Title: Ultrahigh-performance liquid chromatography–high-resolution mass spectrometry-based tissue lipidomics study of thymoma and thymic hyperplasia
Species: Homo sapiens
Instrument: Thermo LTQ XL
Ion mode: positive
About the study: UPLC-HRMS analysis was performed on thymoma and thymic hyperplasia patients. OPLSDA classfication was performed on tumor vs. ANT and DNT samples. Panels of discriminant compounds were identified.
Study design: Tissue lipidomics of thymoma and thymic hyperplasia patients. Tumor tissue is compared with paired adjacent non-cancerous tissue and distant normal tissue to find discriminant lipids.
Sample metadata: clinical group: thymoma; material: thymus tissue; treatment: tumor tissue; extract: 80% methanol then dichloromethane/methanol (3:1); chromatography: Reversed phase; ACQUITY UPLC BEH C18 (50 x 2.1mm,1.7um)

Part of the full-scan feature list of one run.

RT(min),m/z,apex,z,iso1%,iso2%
16.13,970.784,1.9e4,1,79,-
16.13,997.802,8.9e3,-,-,-
16.13,996.799,8.7e3,-,-,-
16.15,918.811,2.4e4,-,-,-
16.15,778.691,1.8e4,-,-,-
16.15,802.763,1.2e4,1,58,-
16.15,753.678,9.0e3,-,-,-
16.16,163.115,1.5e4,-,-,-
16.16,384.365,1.1e4,-,-,-
16.16,865.667,1.1e4,1,87,-
16.16,921.829,1.1e4,-,-,-
16.16,823.677,1.0e4,1,66,-
16.18,849.693,1.4e4,1,46,-
16.18,804.706,1.1e4,1,48,-
16.20,866.780,1.3e4,-,-,-
16.20,688.602,1.0e4,-,-,-
16.21,892.796,4.3e4,1,57,13
16.21,794.708,9.8e3,-,-,-
16.23,901.724,3.9e4,1,62,17
16.23,917.698,3.5e4,1,58,-
16.23,384.334,2.3e4,1,33,-
16.23,891.682,2.1e4,1,51,-
16.23,1068.347,1.6e4,1,106,87
16.23,429.395,1.4e4,1,20,-
16.23,339.332,8.7e3,-,-,-
16.24,875.708,2.8e4,1,62,18
16.24,900.791,1.7e4,-,-,-
16.24,429.418,1.3e4,-,-,-
16.24,429.371,1.2e4,-,-,-
16.26,102.126,1.3e4,-,-,-
16.26,102.126,9.7e3,-,-,-
16.26,200.068,8.9e3,-,-,-
16.28,754.691,2.1e4,1,52,-
16.28,973.804,1.7e4,-,-,-
16.28,198.187,1.6e4,-,-,-
16.28,925.724,8.5e3,1,62,-
16.29,804.779,1.0e4,1,65,-
16.32,972.800,2.6e4,-,-,-
16.32,735.546,1.1e4,-,-,-
16.32,384.372,1.0e4,-,-,-
16.34,780.707,7.9e4,1,42,-
16.34,768.689,1.9e4,-,-,-
16.34,884.769,1.7e4,-,-,-
16.34,742.648,9.8e3,1,69,-
16.35,858.753,3.2e4,1,58,-
16.35,1072.910,1.1e4,1,74,-
16.37,943.714,1.6e4,1,54,-
16.39,806.723,7.2e4,1,53,-
16.39,102.533,2.7e4,-,-,-
16.39,927.739,1.8e4,1,57,-
16.39,833.742,1.6e4,-,-,-
16.39,998.815,1.0e4,1,74,-
16.40,384.337,3.0e4,-,-,-
16.40,885.772,1.1e4,-,-,-
16.40,102.645,9.5e3,-,-,-
16.42,485.466,1.8e4,-,-,-
16.42,799.679,8.4e3,1,59,-
16.43,841.668,1.6e4,1,43,-
16.45,768.707,7.9e4,1,40,15
16.45,832.738,3.3e4,-,-,-
16.45,825.693,1.8e4,1,54,-
16.45,1142.366,1.6e4,1,65,73
16.45,876.785,1.6e4,-,-,-
16.47,867.684,1.8e4,1,58,-
16.48,384.356,3.7e4,1,24,-
16.48,384.336,3.3e4,-,-,-
16.48,873.808,2.8e4,-,-,-
16.48,1000.831,1.6e4,1,66,-
16.48,899.748,1.5e4,1,63,-
16.48,338.329,1.3e4,-,-,-
16.48,104.115,9.2e3,-,-,-
16.50,893.699,8.7e4,1,53,17
16.50,100.090,7.3e4,-,-,-
16.50,919.714,5.2e4,1,74,21
16.50,974.815,3.8e4,1,62,-
16.50,851.709,2.9e4,1,55,25
16.50,225.149,1.1e4,-,-,-
16.50,429.529,1.1e4,-,-,-
16.50,894.811,9.0e3,-,-,-
16.51,903.739,7.9e4,1,58,16
16.51,200.064,1.7e4,-,-,-
16.51,338.332,1.6e4,-,-,-
16.51,899.758,1.2e4,1,64,-
16.51,719.653,1.1e4,-,-,-
16.51,218.196,9.9e3,-,-,-
16.51,895.816,9.3e3,-,-,-
16.53,198.191,2.3e4,-,-,-
16.53,200.063,1.7e4,-,-,-
16.53,1075.910,1.3e4,1,65,-
16.53,718.649,1.3e4,-,-,-
16.53,872.692,1.2e4,-,-,-
16.53,898.874,9.8e3,-,-,-
16.54,901.825,1.7e4,-,-,-
16.54,872.714,1.1e4,1,66,-
16.59,384.338,3.4e4,1,28,-
16.59,898.754,1.9e4,-,-,-
16.59,121.124,1.6e4,-,-,-
16.59,429.395,1.2e4,-,-,-
16.59,742.648,1.1e4,1,67,-
16.60,782.723,7.4e4,1,51,-
